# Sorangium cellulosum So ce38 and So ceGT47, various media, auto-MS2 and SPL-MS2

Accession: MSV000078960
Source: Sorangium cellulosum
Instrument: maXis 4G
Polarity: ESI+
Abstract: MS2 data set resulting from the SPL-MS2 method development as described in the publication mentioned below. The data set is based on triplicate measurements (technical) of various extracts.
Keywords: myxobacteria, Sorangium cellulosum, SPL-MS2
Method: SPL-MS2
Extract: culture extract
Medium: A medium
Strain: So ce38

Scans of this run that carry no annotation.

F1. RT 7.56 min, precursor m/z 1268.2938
#m/z,intensità [%]
321.1543,100
271.1171,39
307.1387,27
321.1901,26
322.1569,17
467.2118,13
481.2271,10
431.1910,10
289.1279,9
253.1062,9
1221.9977,8
323.1348,8
627.2888,7
322.1917,7

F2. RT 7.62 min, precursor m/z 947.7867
#m/z,intensità [%]
271.1171,100
321.1544,85
307.1386,40
253.1069,32
289.1285,25
322.1571,24
321.1893,23
257.1024,21
272.1210,16
161.1171,14
161.0808,13
245.1009,13
693.3339,12
239.0909,12

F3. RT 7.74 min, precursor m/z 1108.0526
#m/z,intensità [%]
321.1544,100
271.1175,54
321.1906,33
307.1389,31
322.1574,20
253.1070,20
289.1272,19
431.1895,14
161.1169,11
467.2134,11
272.1216,10
257.1021,9
161.0808,8
303.1429,8

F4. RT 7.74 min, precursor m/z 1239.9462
#m/z,intensità [%]
321.1546,100
271.1179,36
321.1904,29
307.1385,29
439.1799,23
322.1575,17
253.1072,15
467.2110,12
289.1280,12
431.1898,12
481.2267,7
257.1018,7
440.1837,6
275.1121,6

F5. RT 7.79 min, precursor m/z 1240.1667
#m/z,intensità [%]
321.1548,100
271.1180,40
321.1906,30
307.1390,26
439.1804,19
322.1575,16
253.1072,13
467.2119,13
289.1283,13
431.1913,11
257.1022,10
481.2269,7
293.1225,7
322.1936,6

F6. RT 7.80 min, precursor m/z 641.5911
#m/z,intensità [%]
321.1547,100
439.1806,52
271.1176,47
321.1896,38
307.1378,32
467.2122,21
289.1277,17
322.1580,16
431.1895,15
481.2293,15
253.1058,14
627.2873,11
322.1948,10
453.1968,9

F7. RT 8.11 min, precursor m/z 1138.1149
#m/z,intensità [%]
321.1543,100
271.1175,80
307.1378,67
1121.5609,61
323.1332,53
253.1073,36
349.2219,36
171.1383,26
289.1289,24
189.1489,22
239.0916,21
469.1909,20
1122.5612,19
322.1593,16

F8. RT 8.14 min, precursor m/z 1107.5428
#m/z,intensità [%]
321.1548,100
271.1180,52
321.1908,29
307.1385,29
289.1283,24
253.1068,21
322.1573,17
272.1209,9
245.1023,8
257.1014,8
431.1900,8
467.2121,8
239.0921,7
303.1432,6

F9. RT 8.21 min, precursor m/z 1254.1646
#m/z,intensità [%]
321.1543,100
271.1169,26
321.1888,20
293.1238,16
453.1936,16
322.1565,15
439.1803,12
257.1014,11
275.1121,10
253.1071,10
307.1384,9
481.2271,9
289.1270,8
349.2227,8

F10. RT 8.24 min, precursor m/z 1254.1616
#m/z,intensità [%]
321.1541,100
271.1175,27
321.1912,25
322.1566,16
453.1939,15
1121.5646,12
307.1393,11
1122.5601,9
289.1273,8
257.1005,8
481.2624,8
275.1142,8
1167.5657,7
293.1216,7

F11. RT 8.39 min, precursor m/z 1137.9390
#m/z,intensità [%]
271.1174,100
321.1538,96
323.1335,76
307.1387,75
349.2204,69
253.1070,50
171.1391,41
189.1479,30
289.1281,29
257.1021,22
469.1909,21
483.2065,20
281.1756,16
433.1747,16

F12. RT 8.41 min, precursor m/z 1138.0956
#m/z,intensità [%]
323.1329,100
321.1542,88
271.1173,85
307.1381,68
349.2216,63
253.1066,42
171.1384,31
189.1485,31
289.1284,29
281.1755,22
335.2048,20
257.1011,18
245.1007,17
272.1200,17

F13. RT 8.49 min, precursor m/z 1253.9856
#m/z,intensità [%]
307.1382,100
321.1530,95
271.1178,74
349.2219,42
439.1790,40
189.1479,28
257.1021,25
289.1283,22
253.1068,21
272.1198,20
171.1380,18
350.2257,18
467.2106,18
239.0906,15

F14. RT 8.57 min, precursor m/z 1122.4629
#m/z,intensità [%]
271.1175,100
321.1542,67
253.1071,62
307.1389,52
289.1284,42
171.1380,29
349.2227,26
337.1494,23
467.2124,21
239.0916,20
257.1011,20
431.1921,20
272.1204,19
245.1019,19

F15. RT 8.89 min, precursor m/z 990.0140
#m/z,intensità [%]
321.1542,100
349.2223,28
271.1186,25
439.1812,21
322.1580,16
467.2090,11
189.1496,11
431.1914,10
350.2255,10
253.1062,9
307.1396,9
171.1393,9
289.1266,8
403.1612,8

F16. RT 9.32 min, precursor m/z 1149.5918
#m/z,intensità [%]
321.1542,100
349.2220,37
271.1175,29
289.1276,16
322.1576,15
171.1380,13
307.1368,12
323.1595,12
467.2126,10
253.1077,10
341.2231,9
189.1501,8
431.1931,8
272.1190,8

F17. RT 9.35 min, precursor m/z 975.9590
#m/z,intensità [%]
321.1541,100
271.1179,47
349.2219,35
307.1385,22
253.1069,20
289.1285,18
171.1391,15
245.1018,12
322.1562,12
431.1888,12
189.1483,10
281.1746,9
467.2110,8
272.1212,8

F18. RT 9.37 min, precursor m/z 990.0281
#m/z,intensità [%]
321.1544,100
171.1382,34
271.1173,31
349.2222,29
189.1480,16
322.1568,15
350.2270,10
289.1274,9
253.1067,8
303.1432,7
161.0810,7
281.1748,7
172.1420,6
272.1213,5

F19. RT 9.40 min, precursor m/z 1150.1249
#m/z,intensità [%]
321.1548,100
349.2220,33
271.1183,19
322.1575,18
189.1486,16
171.1384,16
281.1751,8
481.2272,6
350.2254,6
303.1429,4
289.1286,4
431.1895,3
285.1327,3
253.1072,3

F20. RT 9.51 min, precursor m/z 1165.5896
#m/z,intensità [%]
321.1550,100
337.1481,58
943.5287,47
349.2222,41
171.1384,29
189.1482,23
944.5296,20
322.1573,19
271.1183,18
281.1768,14
338.1557,13
303.1451,11
461.2010,11
945.5337,10

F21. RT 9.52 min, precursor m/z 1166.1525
#m/z,intensità [%]
321.1544,100
337.1487,54
349.2223,33
171.1378,32
271.1175,22
189.1483,21
322.1569,17
338.1514,9
281.1740,7
323.1587,7
172.1419,7
217.1092,6
943.5315,6
497.2202,6

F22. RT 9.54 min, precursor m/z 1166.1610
#m/z,intensità [%]
321.1543,100
337.1493,51
171.1383,39
349.2227,35
322.1572,22
271.1190,21
189.1482,20
303.1437,9
497.2199,8
281.1747,8
350.2249,7
338.1526,7
301.1280,6
161.0800,6

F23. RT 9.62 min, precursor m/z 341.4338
#m/z,intensità [%]
324.1958,100
325.1985,19
268.2054,15
200.0706,14
217.0976,11
158.0597,9
282.1853,9
196.1122,7
202.0854,5
156.0815,5
266.1901,4
170.0970,4
208.1131,4
198.1278,4

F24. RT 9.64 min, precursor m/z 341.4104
#m/z,intensità [%]
324.1954,100
325.1984,25
268.2058,13
217.0964,11
200.0704,10
282.1847,8
158.0603,8
202.0860,6
196.1128,6
198.0914,5
241.1090,5
184.1119,4
278.1894,4
266.1901,4

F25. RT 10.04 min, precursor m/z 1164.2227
#m/z,intensità [%]
321.1535,100
199.1698,54
271.1177,43
217.1798,26
253.1073,24
307.1382,22
289.1282,21
322.1570,19
377.2515,18
431.1896,11
467.2139,10
200.1723,10
257.1026,9
239.0903,9

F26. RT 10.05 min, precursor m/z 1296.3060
#m/z,intensità [%]
321.1543,100
271.1171,37
217.1792,36
199.1692,36
439.1799,31
307.1389,27
377.2534,26
322.1577,21
431.1911,15
253.1068,14
289.1280,14
293.1226,13
467.2114,12
272.1204,12

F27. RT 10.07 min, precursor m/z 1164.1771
#m/z,intensità [%]
321.1542,100
271.1177,55
199.1693,39
217.1806,34
377.2526,26
307.1386,21
322.1564,21
289.1266,19
431.1901,19
253.1081,16
467.2108,11
272.1216,11
257.1008,10
200.1740,9

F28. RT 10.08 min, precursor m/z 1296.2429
#m/z,intensità [%]
321.1536,100
271.1175,33
439.1809,28
377.2528,27
199.1694,26
217.1801,22
307.1385,20
322.1571,14
467.2110,13
253.1072,11
431.1896,10
272.1209,9
257.1031,9
289.1284,9

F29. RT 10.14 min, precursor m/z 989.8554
#m/z,intensità [%]
321.1544,100
349.2220,37
171.1387,32
941.5096,26
189.1493,21
271.1169,20
322.1570,16
303.1451,11
350.2244,10
281.1734,9
942.5104,8
943.5232,8
159.0660,8
272.1208,7

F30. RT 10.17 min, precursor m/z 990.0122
#m/z,intensità [%]
321.1543,100
171.1382,48
349.2208,37
271.1173,32
322.1570,21
189.1483,19
281.1747,14
289.1274,10
941.5078,9
303.1432,9
350.2264,8
172.1418,7
253.1080,5
331.2091,5

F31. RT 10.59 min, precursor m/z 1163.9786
#m/z,intensità [%]
321.1538,100
199.1697,61
271.1171,51
217.1798,50
307.1391,28
377.2523,27
253.1063,18
322.1554,17
289.1281,15
303.1431,14
272.1191,13
431.1899,12
200.1721,12
467.2105,10

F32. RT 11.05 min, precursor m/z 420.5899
#m/z,intensità [%]
303.2313,100
304.2350,30
320.2584,12
175.1480,11
147.1160,8
195.1363,6
285.2222,5
173.1315,5
187.1478,4
177.1275,4
238.1794,4
261.1813,4
303.1942,3

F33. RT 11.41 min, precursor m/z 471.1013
#m/z,intensità [%]
341.2087,100
325.2136,61
448.3012,45

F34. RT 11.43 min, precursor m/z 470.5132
#m/z,intensità [%]
341.2071,100

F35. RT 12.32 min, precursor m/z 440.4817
#m/z,intensità [%]
311.1994,100
284.1616,26
152.0689,26
289.2168,26
312.2023,22
326.2055,22
290.2191,20

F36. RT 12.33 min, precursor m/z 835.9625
#m/z,intensità [%]
289.2156,100
418.2943,28
290.2194,28
419.2977,9
156.1029,9
249.1842,6
147.1167,4
263.2011,4
175.1483,3
291.2261,3
233.1545,2

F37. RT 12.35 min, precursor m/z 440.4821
#m/z,intensità [%]
418.2957,100
311.1989,61
419.2984,51
312.2009,30

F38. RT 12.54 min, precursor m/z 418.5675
#m/z,intensità [%]
289.2160,100
290.2196,23
175.1477,10
271.2047,9
156.1023,9
147.1186,9
207.1404,7
303.2316,7
187.1491,6
249.1819,6
173.1326,6
215.1806,6
304.2352,6

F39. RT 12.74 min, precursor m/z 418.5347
#m/z,intensità [%]
289.2153,100
290.2199,31
161.1321,11
215.1769,8
156.1032,7
213.1615,5
243.2107,4
291.2225,4
175.1483,4
253.1922,4
162.1384,4

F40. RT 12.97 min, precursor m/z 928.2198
#m/z,intensità [%]
335.2574,100
464.3367,82
303.2316,65
317.2458,55
465.3398,29
306.2419,28
446.3243,24
336.2619,22
277.2156,19
432.3093,18
156.1032,17
304.2331,16
318.2496,15
195.1379,13

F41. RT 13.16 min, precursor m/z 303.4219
#m/z,intensità [%]
303.2323,100

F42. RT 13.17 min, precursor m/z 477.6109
#m/z,intensità [%]
303.2314,100
304.2330,19
175.1463,11
156.1023,9
147.1192,7
263.2017,5
285.2196,5

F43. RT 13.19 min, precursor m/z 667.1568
#m/z,intensità [%]
432.3105,100
433.3138,26
434.3152,11
303.2298,11
451.2832,9
470.2594,8
451.7841,7
454.2935,6
599.3320,6
304.2354,4
449.3355,3
386.7443,3
387.2484,3
460.2743,2

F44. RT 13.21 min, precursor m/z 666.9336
#m/z,intensità [%]
303.2317,100
304.2351,21
470.2562,19
451.2831,18
451.7840,15
599.3333,13
341.1786,12
600.3392,7
386.7429,7
471.2597,6
300.1709,6
359.1902,5
285.2216,5
387.2461,4

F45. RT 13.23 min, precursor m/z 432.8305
#m/z,intensità [%]
303.2321,100
304.2351,22
175.1485,13
147.1178,6
156.1027,5
285.2208,4
305.2371,3
176.1513,3
189.1637,2
195.1383,2
173.1320,2

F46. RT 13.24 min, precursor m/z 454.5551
#m/z,intensità [%]
303.2315,100
325.2132,84
304.2347,33
326.2154,21
284.1651,20
285.2222,10
341.1763,10
152.0682,9
283.1649,7
348.2169,7
305.2346,6

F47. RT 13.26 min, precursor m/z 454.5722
#m/z,intensità [%]
432.3112,100
325.2128,36
433.3142,28
326.2162,10
303.2328,9
284.1593,7
434.3141,5
449.3333,5
452.2875,4
283.1672,4
299.1982,4
256.1314,3

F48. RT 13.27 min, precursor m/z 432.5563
#m/z,intensità [%]
303.2317,100
304.2353,27
175.1485,15
156.1032,5
189.1634,4
285.2192,4
305.2362,4
147.1176,4
173.1329,3
227.1810,3
195.1374,3
229.1934,3
176.1530,2
263.1995,2

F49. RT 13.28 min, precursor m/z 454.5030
#m/z,intensità [%]
325.2126,100
303.2299,42
326.2162,30

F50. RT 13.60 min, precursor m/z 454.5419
#m/z,intensità [%]
325.2125,100

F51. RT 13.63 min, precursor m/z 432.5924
#m/z,intensità [%]
303.2315,100
304.2345,19
175.1479,17
156.1019,11
173.1322,7
147.1185,5
229.1944,4
285.2210,4
176.1530,4
247.1680,4
187.1475,3
305.2396,3
195.1373,3
263.2012,3

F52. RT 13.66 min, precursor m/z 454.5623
#m/z,intensità [%]
325.2135,100
348.2115,34
326.2148,24
284.1624,20
340.2297,16

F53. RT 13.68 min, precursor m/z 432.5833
#m/z,intensità [%]
303.2318,100
304.2350,24
156.1017,8
175.1492,7
263.1998,6
285.2213,6
147.1183,5
177.1283,5
257.2268,5
189.1646,5
173.1321,4
195.1351,4
227.1755,4
176.1499,4

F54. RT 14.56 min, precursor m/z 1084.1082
#m/z,intensità [%]
553.3278,100
554.3311,42
491.3284,13
535.3170,11
555.3335,10
509.3377,4
492.3308,4
536.3197,4

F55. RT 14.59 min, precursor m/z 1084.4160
#m/z,intensità [%]
553.3278,100
554.3311,42
491.3274,11
555.3345,11
535.3166,10
492.3289,6
509.3381,4
536.3191,4
510.3424,2

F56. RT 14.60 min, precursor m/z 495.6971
#m/z,intensità [%]
247.1485,100
235.1475,96
233.1311,80
223.1477,60
273.1633,59
209.1334,57
309.1816,52
259.1465,51
183.1158,51
207.1175,51
221.1326,51
361.2149,50
171.1170,48
225.1645,48

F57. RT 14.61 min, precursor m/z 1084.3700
#m/z,intensità [%]
553.3282,100
554.3311,41
491.3274,14
555.3331,8
535.3149,7
492.3299,6
509.3369,5
536.3183,4

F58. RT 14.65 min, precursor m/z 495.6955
#m/z,intensità [%]
235.1472,100
247.1476,100
233.1315,78
209.1321,74
221.1329,70
249.1637,70
183.1174,66
223.1476,58
245.1311,56
287.1789,53
261.1629,48
195.1152,46
207.1154,44
401.2458,40

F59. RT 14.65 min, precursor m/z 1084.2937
#m/z,intensità [%]
553.3275,100
554.3304,43
491.3273,13
555.3346,10
535.3166,9
492.3313,5
536.3184,4
509.3353,3
510.3422,3

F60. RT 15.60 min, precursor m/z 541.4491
#m/z,intensità [%]
541.4494,100
337.2678,3

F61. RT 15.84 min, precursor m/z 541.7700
#m/z,intensità [%]
337.2635,100
338.2659,29
349.2650,14
200.1311,12

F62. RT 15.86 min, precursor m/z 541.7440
#m/z,intensità [%]
337.2626,100
338.2674,30
200.1306,11
349.2629,9
495.7651,9
313.2751,8
353.2663,7
331.2805,7
339.2689,6

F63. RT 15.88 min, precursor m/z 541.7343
#m/z,intensità [%]
337.2635,100
338.2667,21
200.1303,13
353.2641,8
205.1952,5
313.2718,5
201.1402,4
499.3607,4
349.2614,3
331.2831,3

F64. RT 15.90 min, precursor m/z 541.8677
#m/z,intensità [%]
337.2631,100
338.2673,24
200.1319,10
353.2663,4
199.1242,4
205.1943,3
313.2751,3
339.2693,3
201.1358,3

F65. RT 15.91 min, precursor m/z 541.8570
#m/z,intensità [%]
337.2636,100
338.2657,22
200.1306,12
205.1964,7
313.2747,4
339.2699,3
524.3757,3
201.1351,3
281.2010,3

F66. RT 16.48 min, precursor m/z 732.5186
#m/z,intensità [%]
588.5330,100
589.5366,64
559.5079,45
570.5215,44
571.5259,38
591.4963,37
304.2999,35
362.3048,24
561.5232,23
560.5101,22
660.5292,21
729.5519,15
590.5391,15
661.5352,14

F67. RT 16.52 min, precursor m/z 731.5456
#m/z,intensità [%]
588.5334,100
589.5362,40
570.5213,36
559.5078,22
587.5199,21
571.5256,21
660.5292,20
304.2990,20
362.3052,19
591.4975,19
552.5118,17
590.5400,15
561.5212,14
287.2717,11

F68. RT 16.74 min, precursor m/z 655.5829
#m/z,intensità [%]
339.2867,100
340.2897,23
617.4874,16
395.2568,7
279.2672,6
315.1630,4
511.4990,4
341.2917,3
618.4900,3
257.2455,2
263.2724,2
313.1651,2

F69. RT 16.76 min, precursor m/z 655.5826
#m/z,intensità [%]
339.2866,100
340.2897,33
617.4872,30
279.2678,12
511.4968,9
297.2786,6
395.2555,6
618.4895,6
315.1630,6
314.1693,5
257.2460,5
263.2739,4
634.5220,4
637.5298,4

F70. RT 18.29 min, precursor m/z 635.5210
#m/z,intensità [%]
635.5203,100
269.2848,9
622.5166,6
593.4916,5
623.5182,5
285.2803,5
613.5359,4
270.2863,3
594.4905,3

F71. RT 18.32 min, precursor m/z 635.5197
#m/z,intensità [%]
635.5201,100
622.5154,18
269.2838,13
593.4865,9
623.5178,7
270.2875,4
285.2769,4
365.2445,4
613.5394,3

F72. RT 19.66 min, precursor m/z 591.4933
#m/z,intensità [%]
591.4941,100
491.4003,7

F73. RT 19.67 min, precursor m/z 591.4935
#m/z,intensità [%]
591.4937,100
589.5120,5
549.4851,4
